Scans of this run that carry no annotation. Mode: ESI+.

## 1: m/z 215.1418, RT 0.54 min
84.959 72
86.094 100
112.088 63
116.067 185
117.077 69
128.113 166
142.090 116
154.121 69
155.081 88
168.922 88
169.084 63
172.974 63
186.050 60
191.042 91
192.040 66
197.045 69
197.086 166
198.096 106
207.104 188
209.110 116
213.125 94
215.139 999

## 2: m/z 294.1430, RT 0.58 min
86.097 42
132.103 71
144.101 41
212.128 73
230.139 289
248.147 73
258.135 211
276.144 999
277.148 179

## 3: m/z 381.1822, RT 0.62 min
86.099 102
122.062 65
135.079 74
168.094 62
170.120 96
184.066 151
196.138 83
212.127 106
214.070 61
219.131 197
230.141 489
295.126 128
297.146 696
298.147 114
327.155 184
345.168 999
346.170 230
347.132 73
363.177 637
364.178 61
379.177 84
381.183 431

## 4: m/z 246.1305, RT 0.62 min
86.097 47
99.000 42
125.004 50
126.012 999
127.014 58
128.009 47
132.066 145
144.022 171
195.033 59
198.034 81
227.062 141

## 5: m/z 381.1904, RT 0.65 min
104.052 57
164.109 215
184.059 52
196.137 55
213.129 48
219.131 108
224.137 51
230.139 414
231.139 90
267.112 56
295.128 61
297.147 382
298.150 139
317.137 52
327.160 79
345.119 45
345.167 999
346.170 104
347.125 62
363.177 408
364.177 168
381.188 294

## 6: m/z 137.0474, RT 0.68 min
119.035 110
125.964 51
137.046 999

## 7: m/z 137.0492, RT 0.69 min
112.083 68
119.033 71
120.039 106
137.045 999

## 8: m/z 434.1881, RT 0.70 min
116.072 113
137.036 78
169.099 137
204.095 87
207.105 87
210.091 75
212.040 73
237.091 99
254.927 64
257.121 101
311.169 61
314.183 108
314.219 68
318.092 78
319.069 73
352.155 221
364.158 75
382.166 113
414.849 75
415.000 92
418.175 170
434.185 999

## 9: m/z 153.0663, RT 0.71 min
102.017 58
110.060 100
110.980 52
129.100 82
130.012 94
134.941 128
137.045 58
153.066 999

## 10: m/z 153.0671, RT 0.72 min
110.036 94
110.059 80
129.016 78
134.943 100
135.943 72
136.020 78
136.042 72
136.933 61
153.066 999

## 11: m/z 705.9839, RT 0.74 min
164.959 72
229.918 72
238.005 76
288.176 79
363.190 85
370.950 88
384.168 88
402.072 91
407.490 120
423.412 79
424.127 76
431.422 113
488.978 72
560.490 104
582.024 85
601.646 79
602.017 151
632.576 79
639.944 91
644.009 432
685.971 195
705.976 999

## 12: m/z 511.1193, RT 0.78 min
147.994 111
267.052 999
268.054 157
269.054 63

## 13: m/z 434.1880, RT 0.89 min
112.038 61
125.112 64
127.084 43
137.043 49
169.099 78
174.077 50
201.068 59
215.089 56
234.101 49
246.136 43
257.114 43
275.071 45
304.108 43
308.153 59
346.118 54
363.953 76
372.056 68
392.180 70
396.196 115
417.161 64
418.159 49
434.191 999

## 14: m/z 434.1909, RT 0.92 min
137.020 32
162.067 35
169.106 68
201.068 39
209.090 33
215.086 46
218.044 33
234.107 49
235.053 37
253.121 32
255.798 37
259.213 36
274.187 35
279.113 35
304.118 50
306.131 31
333.141 54
352.137 75
392.182 103
416.184 94
427.770 32
434.190 999

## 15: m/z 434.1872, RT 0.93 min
103.040 36
127.085 60
138.121 37
159.060 48
169.096 86
170.108 39
173.127 35
183.072 31
197.078 31
201.068 44
225.182 31
247.136 38
257.113 37
289.166 32
321.141 33
323.162 30
347.160 51
366.419 43
391.040 36
392.175 56
418.180 45
434.190 999

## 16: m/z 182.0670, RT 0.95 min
88.934 69
95.974 48
97.969 148
113.963 217
119.050 67
129.956 48
137.044 46
138.038 58
140.056 69
141.957 616
144.990 55
145.929 76
153.096 51
158.976 175
159.970 487
160.967 51
164.972 67
167.043 138
177.968 58
182.068 999

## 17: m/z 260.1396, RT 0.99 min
98.974 69
101.001 48
102.019 42
116.069 44
125.007 63
126.013 999
127.049 82
129.100 65
139.033 46
142.962 59
144.023 78
195.114 44
196.094 57
211.913 48
213.046 50
232.012 50
232.105 59
241.022 48
244.069 50
244.114 46
254.952 59
260.139 149

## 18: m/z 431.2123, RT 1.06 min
127.086 855
166.112 409
169.099 397
176.068 385
178.086 349
182.131 433
183.110 409
218.093 481
222.152 385
236.104 445
241.059 445
252.081 518
254.116 349
272.119 409
298.127 349
310.054 409
350.186 349
392.172 746
395.196 999
413.204 590
416.199 409
431.217 975

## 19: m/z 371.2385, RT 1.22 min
118.085 375
130.059 87
162.056 64
185.065 74
194.122 84
194.887 60
195.115 161
227.041 104
235.070 74
254.163 999
256.159 158
274.001 87
276.015 84
282.074 94
283.023 60
283.099 64
298.176 80
324.069 67
324.916 114
337.201 74
355.156 97
360.206 67

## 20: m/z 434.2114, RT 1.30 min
127.086 300
139.123 240
146.166 346
159.062 286
169.097 846
170.103 266
201.071 726
211.941 226
225.173 379
230.131 313
235.059 320
239.191 306
249.176 320
289.164 226
306.129 346
323.158 999
350.221 226
377.183 266
392.173 446
416.176 293
417.161 672
432.226 353

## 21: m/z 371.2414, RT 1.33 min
84.079 72
89.059 44
115.961 70
118.087 264
120.082 80
167.121 44
195.113 545
198.093 56
210.048 56
211.006 65
226.998 61
254.164 999
255.170 110
256.145 51
270.111 56
275.087 65
294.921 42
299.104 61
357.955 59
369.343 54
371.240 157

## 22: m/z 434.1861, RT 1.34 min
114.028 28
127.087 53
128.086 30
131.991 34
157.031 29
165.103 28
169.095 192
170.106 50
201.069 98
213.898 28
238.154 40
272.148 35
304.113 50
321.148 32
322.151 31
348.170 40
368.227 30
392.181 66
393.184 29
414.206 31
417.189 44
434.190 999

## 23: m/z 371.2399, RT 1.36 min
97.097 57
118.088 557
119.083 57
132.066 73
133.083 81
168.125 65
176.881 99
192.918 60
194.126 101
195.118 112
196.110 127
242.092 81
250.027 75
253.110 91
254.078 91
254.114 68
254.160 999
255.168 88
327.049 94
328.172 57
369.199 57
371.237 338

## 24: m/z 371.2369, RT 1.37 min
81.074 57
118.087 423
178.202 45
194.123 57
195.113 356
201.096 80
224.057 52
237.992 100
239.167 47
252.926 92
253.082 77
254.161 999
255.175 127
256.002 90
271.085 42
291.061 45
293.090 57
341.943 45
347.207 52
371.241 202

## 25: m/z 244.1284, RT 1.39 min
84.960 54
86.062 69
86.097 614
100.075 50
113.071 44
114.062 176
118.943 59
126.016 73
127.045 48
132.067 999
132.091 77
181.102 65
212.034 40
214.918 50
227.097 54
228.095 67
244.125 61

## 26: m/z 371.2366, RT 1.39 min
88.110 71
118.085 236
147.117 66
155.029 71
177.008 55
195.112 620
196.121 74
211.102 74
212.139 77
227.988 77
230.890 60
240.046 63
241.135 74
253.025 60
254.159 999
256.152 85
275.903 71
299.066 60
309.170 63
331.985 110
346.900 66
369.345 82

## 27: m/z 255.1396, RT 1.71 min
84.958 124
112.086 272
124.111 148
125.072 363
144.140 129
158.103 143
167.014 124
167.135 191
185.930 124
188.024 124
194.128 253
195.112 999
196.121 191
197.129 736
198.132 134
204.039 143
214.155 124
224.137 229
225.883 139
230.038 177
232.998 124
233.033 234

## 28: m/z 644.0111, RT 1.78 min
222.954 51
234.130 41
235.143 47
255.135 41
263.097 49
283.133 75
307.011 71
335.028 47
340.936 53
362.999 49
365.152 55
405.132 43
412.912 55
417.098 45
431.065 69
481.995 57
499.149 55
547.131 51
551.585 53
574.148 47
641.008 110
644.011 999

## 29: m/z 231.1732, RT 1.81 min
84.082 169
85.030 206
85.079 118
101.104 90
105.044 47
129.102 361
130.086 329
130.108 139
131.091 94
147.114 314
168.137 69
173.082 78
179.062 49
179.182 47
181.036 55
193.874 45
195.081 102
200.116 84
214.142 67
219.123 47
221.032 63
231.173 999

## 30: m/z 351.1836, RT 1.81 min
81.033 86
86.097 104
127.037 84
138.056 77
143.117 108
153.101 88
189.124 332
221.132 163
227.079 72
233.070 75
255.133 108
256.772 72
267.133 999
268.138 138
295.166 79
297.144 330
314.154 81
315.151 728
316.160 179
333.167 208
335.130 79
349.169 75

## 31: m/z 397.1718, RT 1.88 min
132.057 98
141.101 107
154.086 89
164.086 92
195.114 131
201.048 83
211.149 110
229.122 999
266.112 360
267.116 184
286.139 122
293.174 83
297.833 86
311.156 110
326.059 83
341.171 158
347.121 83
373.965 92
377.194 152
385.677 83
395.201 116
397.168 363

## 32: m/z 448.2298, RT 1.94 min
116.066 282
150.093 168
170.081 219
180.100 300
198.114 168
216.122 999
221.130 165
223.142 165
234.136 342
249.123 237
269.152 261
279.136 630
297.148 294
315.157 453
364.187 918
365.188 453
376.185 273
377.185 186
394.200 267
412.202 654
430.221 426
448.229 573

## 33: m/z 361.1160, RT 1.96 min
99.046 64
116.069 41
117.058 108
126.012 491
128.008 50
136.075 72
140.069 50
198.041 41
218.053 62
219.129 44
227.060 75
231.099 48
245.069 999
246.077 86
267.311 41
281.151 65
343.109 47
358.201 44
359.238 61
361.118 341

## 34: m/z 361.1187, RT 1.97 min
88.041 75
102.892 67
116.069 59
117.057 71
126.010 468
127.015 92
143.036 56
144.023 73
152.023 102
172.058 54
173.057 59
182.114 73
198.036 61
198.111 56
207.083 63
218.051 75
221.994 67
245.072 999
246.072 138
286.081 59
313.171 67
361.119 669

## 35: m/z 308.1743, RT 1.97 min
86.097 76
98.063 131
123.054 62
125.080 60
140.998 76
146.058 67
159.019 60
166.096 88
170.064 67
185.198 67
195.091 83
195.113 789
196.122 165
212.061 88
229.158 74
229.905 67
257.190 105
270.145 67
281.072 62
283.093 105
292.902 100
308.170 999

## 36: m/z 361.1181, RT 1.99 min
86.096 42
99.044 51
112.100 62
126.013 420
128.011 41
144.083 44
144.961 46
176.027 62
189.090 61
198.034 51
202.143 41
205.930 42
213.163 48
227.063 125
245.071 999
246.073 75
247.034 46
281.144 87
318.166 45
361.119 406

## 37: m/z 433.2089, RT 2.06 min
116.072 57
144.081 49
146.059 195
159.092 83
170.058 44
188.071 999
189.076 177
191.080 45
205.098 911
206.102 174
216.124 52
247.114 51
251.100 51
350.175 82
352.185 40
380.189 46
381.196 43
398.192 54
416.204 54

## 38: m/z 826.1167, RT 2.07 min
146.061 47
188.071 179
205.097 280
206.101 61
540.005 64
622.029 999
623.032 172

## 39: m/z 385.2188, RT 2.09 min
108.046 108
116.072 102
120.078 73
130.090 138
141.107 106
158.092 83
169.098 179
175.120 165
177.107 81
211.112 321
223.109 146
229.118 124
255.106 95
301.118 463
302.119 114
303.140 106
307.106 75
313.111 108
331.129 203
349.145 392
350.147 108
385.220 999

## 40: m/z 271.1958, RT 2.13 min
98.060 42
138.128 76
141.102 51
157.100 42
166.124 113
183.151 332
211.144 999
212.147 111
235.111 47
236.135 51
253.166 144
271.198 550

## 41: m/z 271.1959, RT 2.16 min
84.083 48
98.060 79
116.071 41
166.122 55
183.149 455
184.154 54
211.145 999
212.147 111
225.168 46
253.126 102
253.172 53
271.196 319

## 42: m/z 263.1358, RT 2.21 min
122.071 44
245.092 63
261.084 44
261.130 999
263.138 339

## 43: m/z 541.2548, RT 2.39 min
127.086 120
139.096 57
144.073 63
145.066 108
169.135 258
188.063 61
252.094 99
254.156 180
270.110 192
272.121 59
323.182 61
342.191 70
369.174 161
369.215 142
394.171 106
398.201 165
426.196 334
462.111 70
478.286 59
539.245 104
539.275 112
541.256 999

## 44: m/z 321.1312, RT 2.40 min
245.097 45
261.134 89
319.136 999
321.136 222

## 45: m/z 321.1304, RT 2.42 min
261.131 55
319.137 999
321.129 131

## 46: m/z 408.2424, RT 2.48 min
86.098 110
126.093 47
154.085 73
161.067 45
164.108 249
195.119 42
196.134 187
210.113 76
212.130 173
230.137 475
231.143 73
245.187 159
323.195 702
324.202 133
353.206 181
371.217 999
372.222 259
373.221 50
389.229 541
390.241 136
406.208 80
408.246 109

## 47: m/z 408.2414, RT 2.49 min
86.098 135
126.092 183
154.088 134
155.091 92
164.108 272
196.135 130
212.128 325
230.139 818
231.141 149
245.184 119
253.128 68
277.192 91
291.147 87
323.198 865
324.198 263
353.202 105
371.218 999
372.223 207
389.229 719
390.232 221
406.208 79
408.247 156

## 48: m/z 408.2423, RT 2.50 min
86.097 97
126.089 62
127.096 56
128.108 63
154.084 124
164.107 224
196.131 74
210.114 106
212.128 258
230.139 449
231.149 58
245.189 369
253.128 80
323.197 999
324.200 121
371.218 741
372.223 166
389.227 483
390.231 168
406.199 130
406.230 61
408.244 130

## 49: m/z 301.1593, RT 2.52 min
141.103 347
169.099 110
211.108 999
212.110 88
282.141 67

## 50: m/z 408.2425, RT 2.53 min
86.096 125
126.093 51
128.108 45
156.066 42
164.107 176
194.115 66
196.135 122
210.113 95
212.128 223
230.138 559
231.144 123
245.187 212
323.196 679
324.198 230
325.204 54
353.207 142
365.150 41
371.218 999
372.222 206
389.228 524
390.233 113
408.246 88

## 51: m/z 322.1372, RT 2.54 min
95.063 91
112.036 104
116.075 114
120.086 98
130.085 527
132.063 91
156.085 111
158.007 101
233.140 114
235.117 94
253.012 98
255.142 94
256.080 104
271.098 241
286.102 98
299.095 127
302.138 101
303.674 150
311.147 117
317.102 205
320.168 166
322.137 999

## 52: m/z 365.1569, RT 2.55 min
84.081 17
87.098 21
110.063 17
114.063 17
144.021 17
204.097 22
213.119 25
215.080 22
220.133 21
223.155 67
224.034 17
225.010 17
231.041 17
233.050 17
275.164 17
306.150 27
317.104 17
347.156 31
347.188 17
347.969 19
363.162 257
365.156 999

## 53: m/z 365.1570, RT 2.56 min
305.158 169
363.163 999
365.157 455

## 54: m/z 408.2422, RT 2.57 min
86.097 90
164.107 117
194.117 43
196.134 121
210.113 82
212.128 134
230.139 330
231.143 46
245.186 175
277.193 41
323.196 723
324.198 157
353.208 104
371.218 999
372.222 235
389.230 567
390.232 154
408.244 104

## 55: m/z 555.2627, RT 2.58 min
163.891 11
209.116 11
224.080 11
237.073 19
244.994 12
247.093 10
257.126 10
293.102 12
297.051 16
324.117 11
327.166 14
359.192 14
374.237 20
375.190 11
393.209 215
394.216 28
425.160 11
436.249 15
515.225 12
552.253 22
553.190 39
555.265 999

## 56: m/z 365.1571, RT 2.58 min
305.157 141
306.160 40
363.161 999

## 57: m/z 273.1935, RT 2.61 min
86.027 84
94.067 94
116.070 107
116.089 101
120.083 84
125.003 107
147.112 101
156.023 124
161.058 87
171.069 107
175.120 164
180.065 178
187.150 97
189.088 131
194.143 131
212.104 84
213.166 84
214.142 97
246.107 87
255.129 87
262.058 97
273.194 999

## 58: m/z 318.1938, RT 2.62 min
83.088 94
116.069 180
157.083 124
159.113 185
173.126 129
175.067 97
195.111 110
197.126 89
201.115 99
239.183 94
259.117 153
267.097 97
272.052 89
274.128 99
281.184 89
282.047 86
293.079 83
296.159 97
299.127 121
301.120 121
308.666 132
318.192 999

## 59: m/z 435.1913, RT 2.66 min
81.032 138
107.048 138
112.091 90
117.080 72
136.073 92
146.060 127
176.077 90
229.146 72
231.076 75
234.163 72
254.054 77
255.119 83
258.141 151
261.086 301
262.091 81
292.063 112
318.105 94
350.148 99
361.695 81
417.183 406
433.207 999
435.185 125

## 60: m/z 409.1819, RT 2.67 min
86.098 64
144.068 33
164.104 53
170.117 49
196.136 55
212.129 80
230.139 220
245.188 73
257.127 29
323.197 427
324.200 66
349.182 36
353.208 88
354.213 25
371.219 403
372.220 62
373.223 32
389.228 228
390.230 59
407.187 198
407.237 304
409.183 999

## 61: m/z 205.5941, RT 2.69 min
75.968 121
100.972 69
121.067 55
139.054 199
139.815 91
140.056 80
144.097 116
145.017 177
149.126 58
150.132 63
152.059 88
161.066 406
163.028 422
182.827 44
182.895 55
183.079 999
186.041 97
186.122 58
187.110 72
189.046 273
192.783 121

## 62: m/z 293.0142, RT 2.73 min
84.080 61
107.048 64
112.091 45
123.114 45
127.088 49
132.068 57
134.061 45
136.060 49
147.052 63
151.075 49
162.046 61
199.954 45
202.106 45
211.098 44
222.919 57
228.122 59
243.142 55
245.088 55
257.101 63
281.091 53
283.125 47
293.011 999

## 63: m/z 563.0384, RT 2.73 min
271.034 105
292.974 60
293.014 999
294.019 159
295.007 84
311.022 53
561.247 68

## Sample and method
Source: Homo sapiens
Acquired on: maXis
Study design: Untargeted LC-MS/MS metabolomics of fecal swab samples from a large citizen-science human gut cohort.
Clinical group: unhealthy (not otherwise specified)
Material: feces
Extract: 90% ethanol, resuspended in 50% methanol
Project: AmericanGut3K dataset
Repository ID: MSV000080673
